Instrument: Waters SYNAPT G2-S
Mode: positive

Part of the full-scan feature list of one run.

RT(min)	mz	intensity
0.12	467.376	2.1e3
0.12	194.006	1.5e3
0.14	801.694	1.3e3
0.16	330.849	1.7e3
0.16	409.328	1.5e3
0.16	585.356	1.5e3
0.17	409.382	1.3e3
0.17	162.031	1.1e3
0.21	383.242	1.5e3
0.21	538.163	1.4e3
0.23	762.569	1.5e3
0.23	291.111	1.3e3
0.24	375.214	1.6e3
0.26	392.822	1.5e3
0.26	251.164	1.4e3
0.26	315.253	1.2e3
0.28	293.209	1.5e3
0.28	580.537	1.3e3
0.28	575.503	1.3e3
0.29	327.178	1.4e3
0.36	257.957	6.2e3
0.38	288.921	2.1e4
0.38	220.934	1.2e4
0.38	564.391	4.5e3
0.38	411.092	3.3e3
0.38	195.990	3.3e3
0.38	174.009	3.0e3
0.40	435.247	4.4e4
0.40	474.318	4.0e4
0.40	226.951	3.0e4
0.40	216.922	2.9e4
0.40	90.976	2.7e4
0.40	196.142	2.1e4
0.40	472.302	2.0e4
0.40	453.258	1.9e4
0.40	560.294	1.7e4
0.40	453.167	1.7e4
0.40	568.407	1.5e4
0.40	561.193	1.2e4
0.40	503.234	1.1e4
0.40	158.964	1.1e4
0.40	278.893	1.1e4
0.40	218.920	1.0e4
0.40	860.601	1.0e4
0.40	571.222	1.0e4
0.40	524.294	8.4e3
0.40	431.216	8.4e3
0.40	454.328	8.2e3
0.40	545.355	7.9e3
0.40	466.294	7.6e3
0.40	480.272	6.7e3
0.40	473.286	6.5e3
0.40	521.244	6.2e3
0.40	563.192	5.9e3
0.40	520.278	5.9e3
0.40	604.384	5.3e3
0.40	497.370	5.3e3
0.40	285.191	5.3e3
0.40	261.131	5.1e3
0.40	523.352	5.0e3
0.40	465.218	4.7e3
0.40	518.307	4.7e3
0.40	498.280	4.7e3
0.40	512.367	4.4e3
0.40	365.275	4.4e3
0.40	485.112	4.4e3
0.40	203.061	4.1e3
0.40	853.471	4.0e3
0.40	170.042	4.0e3
0.40	425.229	3.7e3
0.40	536.291	3.6e3
0.40	129.349	3.4e3
0.40	438.296	3.4e3
0.40	468.271	3.1e3
0.40	897.494	3.0e3
0.40	519.282	2.8e3
0.41	129.102	1.8e6
0.41	174.160	7.2e5
0.41	470.325	2.3e5
0.41	437.193	1.6e5
0.41	456.308	1.2e5
0.41	142.134	8.9e4
0.41	103.123	7.2e4
0.41	541.362	6.8e4
0.41	86.096	6.4e4
0.41	513.368	6.3e4
0.41	84.081	3.4e4
0.41	80.947	3.3e4
0.41	452.315	3.2e4
0.41	502.312	3.2e4
0.41	493.205	2.6e4
0.41	484.302	2.4e4
0.41	452.277	2.3e4
0.41	468.310	1.9e4
0.41	498.318	1.8e4
0.41	498.357	1.8e4
0.41	492.284	1.7e4
0.41	412.283	1.6e4
0.41	58.065	1.3e4
0.41	82.945	1.1e4
